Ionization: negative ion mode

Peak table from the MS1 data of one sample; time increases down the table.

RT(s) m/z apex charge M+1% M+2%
1120 625.648 4.0e0 - - -
1120 562.710 2.0e0 - - -
1120 173.869 2.6e1 - - -
1120 420.796 9.1e0 - - -
1120 136.910 6.1e0 - - -
1120 245.807 3.0e0 - - -
1121 162.891 1.0e1 - - -
1121 270.873 6.1e0 - - -
1121 196.891 6.1e0 - - -
1122 180.897 7.9e0 - - -
1122 129.883 7.1e0 - - -
1122 334.785 6.1e0 - - -
1122 248.945 3.0e0 - - -
1122 173.873 2.3e1 - - -
1122 297.823 4.1e0 - - -
1122 142.893 4.1e0 - - -
1123 134.865 9.0e0 - - -
1123 379.780 5.1e0 - - -
1123 476.806 3.0e0 - - -
1123 183.010 1.7e1 - - -
1123 401.819 3.0e0 - - -
1124 424.777 4.1e0 - - -
1124 158.893 7.1e0 - - -
1124 138.011 2.0e0 - - -
1125 263.866 2.5e1 - - -
1125 116.927 1.3e1 - - -
1125 161.890 9.1e0 - - -
1125 290.802 5.1e0 - - -
1125 162.933 6.3e0 - - -
1125 101.949 5.1e0 - - -
1125 291.796 5.1e0 - - -
1125 605.670 4.1e0 - - -
1125 104.920 3.0e0 - - -
1126 217.862 2.6e1 - - -
1126 164.897 1.0e1 - - -
1126 414.786 3.0e0 - - -
1126 134.985 1.1e1 - - -
1126 128.926 1.0e1 - - -
1126 162.882 5.1e0 - - -
1127 156.891 8.1e0 - - -
1127 233.901 3.0e0 - - -
1127 206.970 1.8e1 - - -
1127 261.880 6.1e0 - - -
1128 162.979 1.3e1 - - -
1128 453.787 7.1e0 - - -
1129 132.870 8.1e0 - - -
1130 103.922 1.5e1 - - -
1130 172.869 5.6e0 - - -
1130 245.865 2.0e0 - - -
1130 158.898 7.1e0 - - -
1131 191.926 3.0e0 - - -
1131 165.909 6.1e0 - - -
1131 115.919 5.1e0 - - -
1132 100.933 4.1e0 - - -
1132 401.794 3.5e0 - - -
1133 134.865 8.4e0 - - -
1133 195.910 2.0e0 - - -
1134 173.866 1.9e1 - - -
1134 136.864 4.1e0 - - -
1134 112.987 2.0e0 - - -
1135 105.938 7.1e0 - - -
1136 159.894 8.1e0 - - -
1136 529.718 3.0e0 - - -
1136 162.983 1.3e1 - - -
1137 152.892 1.2e1 - - -
1137 132.874 8.5e0 - - -
1137 174.878 7.6e0 - - -
1137 164.893 7.1e0 - - -
1137 100.927 5.1e0 - - -
1138 162.898 1.0e1 - - -
1138 118.991 8.7e0 - - -
1138 162.932 4.2e0 - - -
1138 130.887 4.1e0 - - -
1138 178.908 3.0e0 - - -
1139 134.987 1.0e1 - - -
1140 336.781 5.1e0 - - -
1140 691.615 2.0e0 - - -
1141 173.872 2.4e1 - - -
1141 262.850 1.5e1 - - -
1141 280.781 2.0e0 - - -
1142 572.692 3.0e0 - - -
1142 172.882 3.0e0 - - -
1143 218.868 1.2e1 - - -
1143 132.864 6.1e0 - - -
1143 183.015 2.2e1 - - -
1143 116.926 1.4e1 - - -
1143 100.957 2.0e0 - - -
1144 206.972 1.9e1 - - -
1144 134.984 9.1e0 - - -
1144 336.861 6.1e0 - - -
1144 267.829 4.1e0 - - -
1144 162.980 1.4e1 - - -
1145 126.880 2.0e0 - - -
1146 100.940 3.0e0 - - -
1147 190.925 1.9e1 - - -
1147 198.927 4.1e0 - - -
1147 164.889 4.1e0 - - -
1148 134.863 9.7e0 - - -
1148 105.934 5.1e0 - - -
1148 117.935 4.2e0 - - -
